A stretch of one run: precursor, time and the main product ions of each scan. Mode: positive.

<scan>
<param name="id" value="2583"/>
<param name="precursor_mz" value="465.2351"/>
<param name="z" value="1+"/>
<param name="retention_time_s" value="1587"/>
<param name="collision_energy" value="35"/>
<m_z>245.0603 247.1599 303.1433 347.1364 348.1060 349.1333 378.1869 379.1489 429.2520 447.1706</m_z>
<rel>96 102 999 163 178 729 105 526 117 543</rel>
</scan>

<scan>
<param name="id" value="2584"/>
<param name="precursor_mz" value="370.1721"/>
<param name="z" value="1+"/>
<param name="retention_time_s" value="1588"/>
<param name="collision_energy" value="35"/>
<m_z>159.1587 177.0392 208.2316 280.1839 309.1076 310.1932 335.1110 352.7100 360.6523 361.3103</m_z>
<rel>39 264 30 39 32 181 999 989 283 53</rel>
</scan>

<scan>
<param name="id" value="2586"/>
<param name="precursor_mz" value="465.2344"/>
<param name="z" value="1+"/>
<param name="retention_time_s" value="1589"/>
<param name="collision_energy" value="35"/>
<m_z>303.1285 333.2496 347.1391 348.1607 349.1871 361.2570 378.1975 379.1796 429.3764 447.2627</m_z>
<rel>999 70 83 180 556 73 70 285 106 398</rel>
</scan>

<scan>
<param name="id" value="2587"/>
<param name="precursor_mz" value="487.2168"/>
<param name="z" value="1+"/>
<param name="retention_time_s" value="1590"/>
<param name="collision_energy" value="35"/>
<m_z>275.1237 335.1306</m_z>
<rel>37 999</rel>
</scan>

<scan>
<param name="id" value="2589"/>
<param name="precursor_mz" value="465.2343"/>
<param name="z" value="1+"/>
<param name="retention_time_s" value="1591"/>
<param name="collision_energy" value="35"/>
<m_z>303.1261 347.0750 348.2164 349.1512 361.0004 378.1732 379.1529 397.2102 429.2440 447.1666</m_z>
<rel>999 68 176 508 85 68 243 59 123 366</rel>
</scan>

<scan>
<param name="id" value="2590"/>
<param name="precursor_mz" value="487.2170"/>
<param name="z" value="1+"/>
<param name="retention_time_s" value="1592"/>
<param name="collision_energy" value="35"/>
<m_z>275.1550 335.1348</m_z>
<rel>41 999</rel>
</scan>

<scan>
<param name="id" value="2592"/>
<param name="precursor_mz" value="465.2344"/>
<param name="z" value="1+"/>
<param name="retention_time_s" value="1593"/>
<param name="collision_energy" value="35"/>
<m_z>203.0872 303.0898 333.2910 347.1501 348.2277 349.2198 361.1461 378.1781 379.1857 447.1972</m_z>
<rel>59 999 69 111 148 514 69 100 236 456</rel>
</scan>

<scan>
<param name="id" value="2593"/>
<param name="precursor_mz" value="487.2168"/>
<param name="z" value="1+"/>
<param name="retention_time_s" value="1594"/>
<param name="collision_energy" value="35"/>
<m_z>275.1160 335.1186</m_z>
<rel>37 999</rel>
</scan>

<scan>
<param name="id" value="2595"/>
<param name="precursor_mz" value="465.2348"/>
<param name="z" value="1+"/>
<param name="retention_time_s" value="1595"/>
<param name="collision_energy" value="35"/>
<m_z>153.1886 303.1281 333.2263 347.1300 348.1325 349.1734 379.2337 397.1606 429.1448 447.2144</m_z>
<rel>77 999 69 121 212 500 190 69 82 514</rel>
</scan>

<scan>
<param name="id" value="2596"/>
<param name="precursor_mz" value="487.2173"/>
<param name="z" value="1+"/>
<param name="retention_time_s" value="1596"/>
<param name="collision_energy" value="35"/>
<m_z>275.0828 335.1116</m_z>
<rel>35 999</rel>
</scan>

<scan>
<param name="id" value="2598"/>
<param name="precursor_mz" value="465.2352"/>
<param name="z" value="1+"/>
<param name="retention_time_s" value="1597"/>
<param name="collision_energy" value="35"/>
<m_z>277.1650 303.1951 324.1758 347.1514 348.1469 349.1519 379.2601 397.1643 429.2460 447.1808</m_z>
<rel>90 999 66 116 169 446 194 149 121 510</rel>
</scan>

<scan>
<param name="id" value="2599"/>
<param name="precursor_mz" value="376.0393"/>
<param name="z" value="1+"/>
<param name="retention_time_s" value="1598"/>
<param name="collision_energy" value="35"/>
<m_z>307.9594</m_z>
<rel>999</rel>
</scan>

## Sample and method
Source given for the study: Eucalyptus camaldulensis
Instrument: LTQ-FT (Thermo Fisher Scientific)
This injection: organism: Eucalyptus camaldulensis; isolate: KDRI2022_SE32_EC0001; tissue: leaf
Project: Eucalyptus camaldulensis leaf metabolite analysis
Accession: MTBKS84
